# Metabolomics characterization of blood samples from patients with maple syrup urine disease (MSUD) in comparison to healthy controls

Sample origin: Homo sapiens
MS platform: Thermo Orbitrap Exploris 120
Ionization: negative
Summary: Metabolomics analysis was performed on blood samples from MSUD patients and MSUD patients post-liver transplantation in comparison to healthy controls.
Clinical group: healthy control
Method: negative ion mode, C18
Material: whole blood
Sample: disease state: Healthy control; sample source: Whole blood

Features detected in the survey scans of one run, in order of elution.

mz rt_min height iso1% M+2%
875.5377 2.62 8.3e4 - -
558.4013 2.62 1.1e5 - -
211.1339 2.62 6.9e4 - -
417.2106 2.62 6.7e4 - -
787.4963 2.63 7.5e5 29 -
495.4057 2.63 5.2e5 39 -
903.5431 2.63 2.4e5 - -
606.3780 2.63 2.3e5 44 -
433.3325 2.63 1.3e5 - -
583.5309 2.63 1.2e5 - -
393.2938 2.63 8.6e4 - -
718.4299 2.63 8.4e4 - -
801.5479 2.63 8.1e4 - -
467.3743 2.63 7.9e4 - -
557.5153 2.63 2.8e5 30 -
712.4923 2.63 2.7e5 - -
679.3169 2.63 9.5e4 - -
327.2906 2.63 8.9e4 - -
584.4169 2.63 8.8e4 - -
393.2852 2.63 7.9e4 - -
708.4462 2.63 7.7e4 - -
580.3623 2.63 7.6e4 - -
450.3673 2.63 6.9e4 - -
343.2854 2.64 4.2e5 - -
347.2803 2.64 2.5e5 - -
715.5674 2.64 1.9e5 - -
235.9793 2.64 6.7e4 - -
745.4851 2.64 6.1e4 - -
721.4818 2.64 5.4e4 - -
521.4213 2.64 2.8e5 - -
890.5756 2.64 2.4e5 57 -
881.5003 2.64 6.2e4 - -
453.3952 2.64 6.2e4 - -
105.0172 2.64 7.4e5 - -
902.5397 2.64 4.6e5 - -
658.4903 2.64 3.8e5 - -
747.5170 2.64 3.0e5 35 -
333.2800 2.64 2.4e5 29 -
594.3778 2.64 2.1e5 33 -
933.5344 2.64 1.9e5 55 -
